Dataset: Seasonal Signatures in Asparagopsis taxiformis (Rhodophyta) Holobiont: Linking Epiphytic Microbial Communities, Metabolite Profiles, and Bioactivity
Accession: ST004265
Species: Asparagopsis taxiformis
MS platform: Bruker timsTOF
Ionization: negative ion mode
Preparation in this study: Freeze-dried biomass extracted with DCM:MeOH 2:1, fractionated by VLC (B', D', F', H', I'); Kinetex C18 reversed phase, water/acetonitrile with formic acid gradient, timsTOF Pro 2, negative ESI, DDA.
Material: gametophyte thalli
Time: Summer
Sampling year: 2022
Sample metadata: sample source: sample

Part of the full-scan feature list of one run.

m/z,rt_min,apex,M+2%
162.9604,0.33,1.4e3,-
189.0406,0.49,4.1e3,-
270.8255,0.49,2.9e3,-
327.9060,0.52,4.0e3,-
114.0201,0.52,4.0e3,-
292.9320,0.52,4.0e3,-
329.9039,0.52,3.9e3,-
372.8234,0.52,3.9e3,-
154.9989,0.52,3.7e3,-
178.9351,0.52,3.7e3,-
142.0146,0.52,3.6e3,-
194.9125,0.52,3.5e3,-
159.0668,0.52,3.5e3,-
200.8383,0.52,3.3e3,-
160.9227,0.52,2.8e3,-
162.9206,0.52,2.8e3,-
166.8979,0.55,3.8e3,-
282.0367,0.61,3.7e3,-
396.7572,0.64,1.6e3,-
194.9427,0.67,2.3e3,-
173.8965,0.67,1.6e3,-
308.9271,0.67,1.2e3,-
169.9017,0.69,4.1e3,-
299.8759,0.69,2.8e3,-
388.6639,0.71,4.1e3,-
390.6618,0.71,4.0e3,-
517.5660,0.73,2.3e3,-
515.5685,0.73,1.7e3,-
168.9468,0.76,1.5e3,-
275.8704,0.76,1.4e3,-
337.7406,0.83,4.0e3,-
153.9159,0.83,1.3e3,-
448.6487,0.87,3.0e3,-
442.6434,0.91,1.4e3,-
434.6542,0.93,1.6e3,-
202.9878,0.95,3.2e3,-
173.0136,0.97,2.3e3,-
322.8622,1.02,1.7e3,-
256.8913,1.10,2.0e3,-
156.9435,1.14,1.4e3,-
156.9436,1.28,1.7e3,-
200.8735,1.31,1.5e3,-
230.8111,1.36,1.2e3,-
227.8309,1.46,1.2e3,-
322.8629,1.57,1.3e3,-
146.0250,1.67,1.7e3,-
116.9505,1.70,1.1e3,-
404.7253,1.79,3.7e3,-
173.0134,1.84,1.3e3,-
444.6435,1.93,2.6e3,-
358.8428,1.98,1.9e3,-
354.8469,2.02,1.6e3,-
442.6436,2.02,1.4e3,-
332.8172,2.03,1.2e3,-
112.9859,2.07,1.3e3,-
439.6479,2.11,2.2e3,-
156.9432,2.18,1.4e3,-
446.6409,2.29,1.5e3,-
426.6940,2.33,2.7e3,-
316.7924,2.44,1.5e3,-
328.8799,2.48,1.1e3,-
112.9856,2.65,1.4e3,-
122.9677,2.78,1.5e3,-
176.9362,2.83,2.8e3,-
228.8135,2.93,1.7e3,-
244.9321,2.95,2.8e3,-
230.8115,3.00,1.5e3,-
322.8633,3.05,1.1e3,-
284.8231,3.10,3.8e3,-
282.8251,3.10,2.2e3,-
286.8213,3.10,2.0e3,-
238.8853,3.10,1.9e3,-
292.7654,3.10,1.8e3,-
240.8333,3.12,2.0e3,-
332.8109,3.14,2.1e3,-
330.8115,3.15,2.0e3,-
264.9260,3.26,1.6e3,-
288.8877,3.31,2.1e3,-
306.8983,3.41,1.2e3,-
141.0172,3.50,3.5e3,-
116.9506,3.55,1.7e3,-
294.7438,3.56,1.2e3,-
328.8800,3.67,3.1e3,-
246.9278,3.67,1.7e3,-
254.7501,3.70,3.3e3,-
296.7419,3.70,1.4e3,-
248.7560,3.74,3.5e3,-
434.8445,3.75,1.4e3,-
180.8273,3.80,3.3e3,-
324.7279,3.89,2.8e3,-
274.8211,3.92,2.4e3,-
356.7188,3.94,3.5e3,-
354.7206,3.94,2.5e3,-
184.8231,3.96,2.8e3,-
306.8978,3.96,1.2e3,-
358.7163,3.98,1.7e3,-
162.9605,4.04,1.4e3,-
179.0353,4.18,1.3e3,-
394.8516,4.23,2.5e3,-
156.9434,4.25,2.0e3,-
230.8117,4.27,1.5e3,-
420.1874,4.28,3.7e3,-
400.8687,4.35,2.4e3,-
201.0260,4.35,1.3e3,-
206.9503,4.37,4.1e3,-
334.8969,4.37,3.8e3,-
294.9047,4.40,3.9e3,-
204.9136,4.42,1.8e3,-
162.9605,4.47,1.5e3,-
398.7101,4.52,1.2e3,-
255.1241,4.54,1.9e3,-
400.7084,4.54,1.5e3,-
446.8604,4.59,4.2e3,-
312.9149,4.65,1.9e3,-
416.8207,4.65,1.8e3,-
120.0218,4.72,1.4e3,-
421.1621,4.74,2.6e3,-
436.7530,4.78,2.7e3,-
434.7544,4.78,2.5e3,-
426.7512,4.78,1.8e3,-
143.0352,4.79,1.5e3,-
398.7106,4.79,1.4e3,-
204.9330,4.81,2.6e3,-
202.9355,4.83,2.8e3,-
394.8522,4.83,1.5e3,-
227.1292,4.87,2.7e3,-
195.1392,4.87,1.9e3,-
140.9785,4.87,1.8e3,-
356.9850,4.89,3.0e3,-
253.1451,4.89,2.9e3,-
415.8603,4.89,1.4e3,-
226.0723,4.91,4.2e3,-
182.9891,4.91,1.3e3,-
449.1208,4.92,3.6e3,-
224.0568,4.92,2.5e3,-
225.0645,4.92,1.6e3,-
294.8840,4.94,2.9e3,-
292.8865,4.94,2.5e3,-
275.1506,4.96,3.1e3,-
312.8233,5.00,1.6e3,-
196.0619,5.02,1.8e3,-
214.1090,5.03,2.2e3,-
193.0908,5.05,4.1e3,-
407.0926,5.05,1.4e3,-
416.8213,5.07,1.7e3,-
286.7405,5.07,1.5e3,-
446.6562,5.07,1.4e3,-
210.0234,5.09,3.4e3,-
238.8854,5.09,1.9e3,-
294.0625,5.13,3.5e3,-
299.0452,5.13,1.7e3,-
431.1108,5.13,1.4e3,-
269.1039,5.13,1.3e3,-
438.8680,5.14,3.7e3,-
442.8641,5.16,3.2e3,-
221.0675,5.18,2.6e3,-
200.0568,5.18,2.4e3,-
336.9253,5.18,1.5e3,-
373.9073,5.20,2.3e3,-
398.7565,5.20,1.7e3,-
261.0603,5.22,2.6e3,-
127.0402,5.24,2.1e3,-
229.1449,5.25,2.1e3,-
300.9486,5.25,1.4e3,-
196.0621,5.27,1.6e3,-
408.6320,5.29,2.3e3,-
406.6346,5.29,2.3e3,-
393.1137,5.29,2.3e3,-
240.7520,5.29,2.2e3,-
478.6194,5.29,1.9e3,-
301.0527,5.29,1.2e3,-
394.7253,5.30,2.5e3,-
238.7542,5.30,2.4e3,-
413.1000,5.30,1.8e3,-
565.7265,5.32,1.8e3,-
352.9082,5.32,1.3e3,-
403.1154,5.34,2.1e3,-
380.9853,5.34,1.2e3,-
456.7345,5.36,1.5e3,-
454.7389,5.36,1.4e3,-
241.0751,5.38,2.0e3,-
216.1244,5.38,1.9e3,-
354.9052,5.38,1.6e3,-
359.1263,5.38,1.6e3,-
440.1827,5.41,3.9e3,-
422.7358,5.41,2.6e3,-
424.7341,5.41,2.3e3,-
478.7460,5.41,1.9e3,-
498.1266,5.41,1.8e3,-
500.1244,5.41,1.4e3,-
496.6883,5.43,2.0e3,-
504.6802,5.43,2.0e3,-
509.1782,5.43,1.5e3,-
389.0820,5.45,2.2e3,-
399.0841,5.45,2.1e3,-
525.1359,5.45,1.5e3,-
419.1095,5.45,1.2e3,-
315.1586,5.48,3.9e3,-
375.1563,5.48,2.7e3,-
271.9224,5.48,2.1e3,-
461.1184,5.48,1.7e3,-
406.7160,5.50,2.7e3,-
408.7134,5.52,2.5e3,-
447.1418,5.52,1.7e3,-
309.1718,5.54,3.0e3,-
523.0320,5.54,2.2e3,-
538.9861,5.56,3.0e3,-
397.8187,5.56,1.9e3,-
540.9846,5.56,1.4e3,-
367.0048,5.58,2.5e3,-
521.1788,5.58,2.1e3,-
466.7624,5.58,2.0e3,-
320.9998,5.58,1.5e3,-
127.0401,5.58,1.5e3,-
162.9609,5.58,1.5e3,-
374.6710,5.59,2.2e3,-
468.7604,5.59,1.9e3,-
476.7478,5.61,1.4e3,-
328.8320,5.63,3.0e3,-
324.8361,5.63,2.8e3,-
430.8009,5.63,2.4e3,-
566.9830,5.63,1.6e3,-
356.0996,5.65,2.5e3,-
465.8667,5.65,1.9e3,-
300.0917,5.65,1.8e3,-
411.0392,5.66,3.6e3,-
487.8868,5.66,2.1e3,-
409.0413,5.68,3.5e3,-
419.1462,5.68,2.0e3,-
269.1406,5.68,1.8e3,-
264.0885,5.70,2.7e3,-
444.6405,5.70,2.4e3,-
477.1513,5.70,1.3e3,-
372.6735,5.72,3.3e3,-
457.0268,5.72,3.2e3,-
282.0629,5.72,2.1e3,-
250.7538,5.72,2.0e3,-
446.6384,5.72,1.7e3,-
442.6420,5.72,1.5e3,-
420.7128,5.72,1.5e3,-
252.7517,5.74,2.2e3,-
424.7077,5.74,2.1e3,-
422.7108,5.74,1.9e3,-
140.9786,5.74,1.5e3,-
320.9637,5.76,2.5e3,-
540.5803,5.77,3.6e3,-
377.9845,5.77,2.9e3,-
528.6797,5.77,2.9e3,-
538.5825,5.77,2.7e3,-
542.5787,5.77,2.4e3,-
530.6773,5.77,2.0e3,-
361.1412,5.77,1.2e3,-
472.6538,5.79,3.6e3,-
526.6807,5.79,2.2e3,-
370.6753,5.79,2.1e3,-
463.1717,5.79,1.7e3,-
397.8188,5.81,2.9e3,-
385.1047,5.81,2.8e3,-
457.1257,5.81,2.3e3,-
300.0912,5.81,1.7e3,-
514.8498,5.81,1.3e3,-
546.7713,5.83,2.3e3,-
363.1196,5.83,1.5e3,-
548.7691,5.85,2.4e3,-
465.1742,5.85,2.0e3,-
465.1523,5.85,1.8e3,-
446.8606,5.86,3.3e3,-
617.0820,5.86,2.8e3,-
413.1005,5.86,1.4e3,-
615.0840,5.88,2.9e3,-
435.1412,5.88,1.6e3,-
162.9603,5.88,1.2e3,-
170.8453,5.90,1.1e3,-
445.1257,5.92,2.8e3,-
300.8593,5.92,2.5e3,-
173.9541,5.92,2.1e3,-
602.2368,5.92,1.9e3,-
401.0991,5.93,1.2e3,-
250.0727,5.95,3.9e3,-
443.0660,5.95,1.9e3,-
409.0406,5.95,1.7e3,-
485.8893,5.95,1.5e3,-
329.1150,5.95,1.5e3,-
441.0676,5.97,2.6e3,-
411.0386,5.97,2.1e3,-
405.1309,5.97,1.6e3,-
442.6787,6.01,1.8e3,-
439.8292,6.01,1.6e3,-
312.8235,6.01,1.3e3,-
403.1151,6.05,1.6e3,-
359.1252,6.05,1.5e3,-
449.1573,6.07,3.3e3,-
369.0304,6.07,2.6e3,-
103.0039,6.09,4.1e3,-
616.6692,6.09,3.5e3,-
260.0574,6.09,2.3e3,-
477.1516,6.09,2.0e3,-
209.1551,6.09,1.4e3,-
459.1407,6.11,2.8e3,-
313.2394,6.14,1.6e3,-
443.1099,6.15,2.2e3,-
602.2364,6.17,2.6e3,-
277.1816,6.19,2.2e3,-
417.1305,6.20,3.8e3,-
387.1201,6.20,3.3e3,-
269.2127,6.20,2.2e3,-
334.8966,6.20,1.5e3,-
374.7700,6.22,3.7e3,-
376.7684,6.22,3.1e3,-
391.1509,6.22,1.6e3,-
352.2137,6.28,4.1e3,-
457.1265,6.28,1.8e3,-
214.8352,6.28,1.4e3,-
252.7515,6.28,1.1e3,-
282.9564,6.30,1.6e3,-
445.1253,6.30,1.3e3,-
507.0410,6.32,3.0e3,-
509.0395,6.32,2.9e3,-
184.9609,6.32,2.8e3,-
239.0598,6.33,2.9e3,-
666.5932,6.35,3.6e3,-
668.5904,6.35,2.8e3,-
505.1463,6.35,2.0e3,-
617.0624,6.35,1.5e3,-
377.1352,6.37,2.8e3,-
447.1408,6.37,2.8e3,-
204.9137,6.37,1.4e3,-
184.8638,6.41,1.4e3,-
475.1360,6.43,4.1e3,-
387.1198,6.43,3.0e3,-
359.8153,6.43,2.7e3,-
282.8263,6.43,2.5e3,-
499.0723,6.43,2.0e3,-
546.8766,6.45,2.9e3,-
405.1305,6.45,2.8e3,-
241.2177,6.45,2.3e3,-
369.0295,6.45,2.1e3,-
501.0707,6.47,1.9e3,-
682.5802,6.50,4.1e3,-
393.1073,6.50,3.4e3,-
492.7528,6.50,3.4e3,-
372.8131,6.50,3.3e3,-
444.8344,6.50,3.2e3,-
214.8350,6.50,2.9e3,-
484.7713,6.54,4.0e3,-
472.7527,6.54,3.6e3,-
470.7550,6.54,3.5e3,-
486.7694,6.54,3.4e3,-
408.8580,6.54,2.9e3,-
218.8313,6.54,2.8e3,-
241.1814,6.56,3.5e3,-
628.6801,6.56,3.3e3,-
445.1256,6.56,2.2e3,-
416.8489,6.56,1.9e3,-
437.1123,6.58,3.4e3,-
524.1674,6.58,2.7e3,-
271.2284,6.58,2.7e3,-
288.7381,6.60,3.6e3,-
404.8616,6.60,3.3e3,-
598.6535,6.60,2.4e3,-
392.7629,6.62,3.7e3,-
473.0741,6.62,2.5e3,-
487.1357,6.62,2.3e3,-
850.4450,6.62,2.3e3,-
612.6838,6.62,2.1e3,-
486.7840,6.62,1.8e3,-
513.0760,6.62,1.7e3,-
394.7611,6.62,1.5e3,-
425.1585,6.64,4.0e3,-
655.6905,6.64,3.8e3,-
115.0403,6.64,2.6e3,-
449.0362,6.64,2.5e3,-
297.1538,6.65,3.7e3,-
451.0338,6.65,1.9e3,-
547.0596,6.67,2.4e3,-
485.0758,6.67,2.4e3,-
483.0767,6.69,2.2e3,-
242.7499,6.69,1.9e3,-
273.2078,6.69,1.6e3,-
475.1360,6.69,1.3e3,-
207.0414,6.71,3.4e3,-
443.0654,6.71,2.2e3,-
441.0673,6.71,1.6e3,-
172.8432,6.73,3.7e3,-
537.0523,6.73,2.7e3,-
174.8412,6.73,2.4e3,-
217.0036,6.73,1.2e3,-
539.0505,6.75,2.6e3,-
170.8452,6.75,1.9e3,-
583.0777,6.76,1.7e3,-
581.0787,6.76,1.4e3,-
356.9171,6.76,1.4e3,-
690.9796,6.76,1.2e3,-
708.5885,6.78,2.3e3,-
706.5896,6.78,2.2e3,-
688.9812,6.78,1.7e3,-
373.1418,6.80,3.1e3,-
385.8488,6.82,2.4e3,-
531.0646,6.84,2.5e3,-
286.8388,6.92,2.9e3,-
